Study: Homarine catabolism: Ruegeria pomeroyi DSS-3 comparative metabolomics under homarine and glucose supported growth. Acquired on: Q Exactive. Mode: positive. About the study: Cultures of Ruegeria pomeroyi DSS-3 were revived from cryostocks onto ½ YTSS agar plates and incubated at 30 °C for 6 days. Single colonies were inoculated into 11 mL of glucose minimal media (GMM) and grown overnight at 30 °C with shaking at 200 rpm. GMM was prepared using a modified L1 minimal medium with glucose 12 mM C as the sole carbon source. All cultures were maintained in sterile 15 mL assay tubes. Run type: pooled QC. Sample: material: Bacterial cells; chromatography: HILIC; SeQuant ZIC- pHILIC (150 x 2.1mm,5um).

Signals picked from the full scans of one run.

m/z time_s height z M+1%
187.1316 1243 3.1e4 - -
73.0404 1244 1.1e5 - -
84.0643 1245 7.7e4 - -
138.1053 1246 3.8e4 - -
175.1483 1246 1.8e4 - -
112.1124 1247 5.0e4 - -
216.0954 1249 2.2e4 - -
62.9825 1250 1.1e5 - -
127.0504 1250 1.6e4 - -
138.1053 1254 2.4e4 - -
140.0818 1255 4.9e4 - -
138.1054 1261 2.0e4 - -
60.0582 1266 2.1e5 - -
122.5473 1266 2.9e4 - -
112.0621 1272 3.6e4 - -
124.0413 1275 7.9e4 - -
80.0501 1279 1.1e5 - -
105.0428 1279 3.1e4 - -
216.0953 1279 1.9e4 - -
88.0763 1289 1.3e5 - -
259.9163 1289 2.2e4 - -
199.9496 1290 1.7e4 - -
185.9406 1294 1.7e4 - -
80.0501 1296 1.1e5 - -
222.9655 1299 2.9e4 - -
183.0781 1303 1.6e4 - -
60.0582 1306 2.0e5 - -
95.0497 1307 8.0e4 - -
80.0501 1308 1.1e5 - -
123.0807 1308 2.4e4 - -
62.9825 1310 1.2e5 - -
124.0413 1313 9.0e4 - -
95.0496 1317 7.9e4 - -
60.0582 1321 2.0e5 - -
87.0923 1322 4.3e4 - -
179.0354 1322 4.2e4 - -
156.9907 1322 3.2e4 - -
123.0555 1324 2.1e5 1 9
78.9563 1324 4.2e4 - -
216.0952 1329 2.1e4 - -
294.9725 1330 1.7e4 - -
80.0501 1331 1.1e5 - -
60.0582 1337 2.1e5 - -
216.0953 1343 1.6e4 - -
112.1124 1348 4.8e4 - -
123.0555 1349 1.6e5 - -
64.0165 1349 1.2e5 - -
74.0607 1349 1.2e5 - -
299.9425 1351 2.2e4 - -
140.9591 1351 1.6e4 - -
158.0773 1351 1.6e4 - -
62.9825 1352 1.2e5 - -
140.0818 1359 5.0e4 - -
123.1171 1361 1.7e4 - -
234.9178 1362 2.1e4 - -
240.9567 1363 1.8e4 - -
304.2482 1363 1.7e4 - -
244.1908 1366 2.4e4 - -
113.0600 1368 1.6e4 - -
370.9819 1369 2.3e4 - -
60.0582 1370 2.0e5 - -
224.9791 1371 1.7e4 - -
168.9461 1373 3.2e4 - -
60.0674 1379 3.7e4 - -
375.9374 1380 4.1e4 - -
112.1124 1380 3.5e4 - -
73.0403 1381 1.8e5 - -
187.9448 1381 1.8e4 - -
141.0139 1382 1.6e4 - -
297.9601 1382 4.6e4 - -
91.0508 1383 5.8e4 - -
60.0673 1383 3.2e4 - -
161.9988 1383 3.2e4 - -
120.9725 1384 1.1e5 1 15
62.0608 1385 2.1e5 - -
260.9975 1385 1.8e4 - -
221.0710 1385 1.7e4 - -
413.8845 1385 1.6e4 - -
96.9578 1386 1.2e5 - -
284.8671 1387 2.1e4 - -
124.0413 1388 1.4e5 - -
186.9441 1388 1.2e5 - -
221.0232 1388 2.0e4 - -
122.0065 1389 1.6e5 - -
197.0085 1389 1.5e5 - -
203.9557 1389 1.4e5 - -
195.9744 1389 8.5e4 - -
212.9860 1389 6.7e4 - -
221.0170 1389 4.2e4 - -
218.9842 1389 4.0e4 - -
219.9295 1389 2.1e4 - -
201.9727 1389 2.1e4 - -
272.1427 1390 5.5e4 - -
261.9462 1390 5.4e4 - -
260.9122 1390 4.1e4 - -
304.9368 1391 7.3e4 - -
177.9764 1391 1.7e4 - -
165.0672 1392 1.4e5 - -
85.0766 1392 1.0e5 - -
136.9499 1392 6.7e4 - -
181.0308 1392 4.4e4 - -
219.9829 1392 3.2e4 - -
280.9837 1392 2.3e4 - -
303.9029 1392 1.7e4 - -
163.0329 1393 6.8e4 - -
142.9481 1393 4.8e4 - -
140.9715 1393 2.1e4 - -
277.9240 1393 2.1e4 - -
140.0166 1393 1.7e4 - -
143.0108 1394 4.5e4 - -
374.9033 1394 3.9e4 - -
253.9652 1394 2.0e4 - -
340.9148 1394 1.9e4 - -
164.9301 1395 3.4e4 - -
60.0674 1395 3.1e4 - -
203.0067 1396 3.9e4 - -
239.9321 1396 2.4e4 - -
95.0496 1397 1.9e5 - -
199.0059 1397 2.5e4 - -
403.9375 1397 2.1e4 - -
318.1120 1397 1.9e4 - -
137.9839 1398 2.2e5 - -
166.0645 1398 1.8e5 - -
223.9545 1398 2.3e4 - -
415.9169 1398 1.7e4 - -
237.0009 1398 4.1e4 - -
418.8930 1398 3.1e4 - -
215.9735 1398 2.0e4 - -
346.9818 1399 3.6e4 - -
283.9539 1399 2.0e4 - -
167.0677 1400 1.9e4 - -
199.9964 1401 1.7e4 - -
93.0219 1402 7.7e4 - -
172.9584 1402 1.7e4 - -
239.0274 1403 2.0e4 - -
145.9344 1403 1.7e4 - -
197.0168 1404 7.7e4 - -
217.9502 1404 4.5e4 - -
256.9835 1404 2.6e4 - -
153.9578 1404 2.0e4 - -
85.0766 1405 2.0e5 - -
274.9940 1405 3.3e4 - -
123.0073 1405 2.7e4 - -
208.0394 1405 2.2e4 - -
188.9416 1405 2.0e4 - -
334.0896 1405 1.8e4 - -
247.9832 1405 1.7e4 - -
218.9486 1405 1.7e4 - -
192.0617 1406 1.8e4 - -
198.0010 1407 7.5e4 - -
184.0374 1407 2.1e4 - -
452.8809 1408 2.6e4 - -
182.0236 1409 6.4e4 - -
351.9375 1409 4.1e4 - -
120.0238 1412 7.5e4 - -
82.5377 1412 1.8e4 - -
453.9027 1413 3.4e4 - -
222.9654 1413 2.9e4 - -
251.9782 1413 2.4e4 - -
378.9009 1414 3.6e4 - -
199.9495 1414 2.5e4 - -
256.1656 1414 1.6e4 - -
225.0207 1414 1.6e4 - -
278.9949 1416 2.1e4 - -
124.0040 1416 2.6e4 - -
185.9405 1416 2.3e4 - -
293.0046 1416 1.7e4 - -
99.5316 1416 1.6e4 - -
181.9389 1418 5.0e4 - -
250.9942 1418 2.1e4 - -
259.9162 1418 1.9e4 - -
114.0665 1418 7.7e4 - -
139.0978 1418 2.4e4 - -
220.9254 1419 2.5e4 - -
256.9758 1419 2.1e4 - -
393.9481 1419 1.6e4 - -
86.0970 1420 1.9e4 - -
90.5264 1421 2.1e4 - -
199.0414 1422 2.6e4 - -
141.0769 1422 2.1e4 - -
198.0090 1422 2.0e4 - -
304.2480 1423 1.8e4 - -
135.1017 1424 2.1e4 - -
487.8902 1425 1.8e4 - -
105.0429 1425 1.7e4 - -
275.9279 1426 2.2e4 - -
196.0169 1427 3.7e4 - -
419.9150 1427 2.0e4 - -
166.0462 1428 5.7e4 - -
152.1282 1428 2.0e4 - -
118.0501 1429 2.5e4 - -
113.0600 1429 2.0e4 - -
142.0544 1429 1.8e4 - -
143.0484 1431 7.3e4 - -
137.0822 1431 5.8e4 - -
179.0352 1431 3.3e4 - -
340.9148 1431 1.9e4 - -
181.1223 1431 1.7e4 - -
91.0507 1432 1.6e5 - -
87.0922 1432 1.3e5 - -
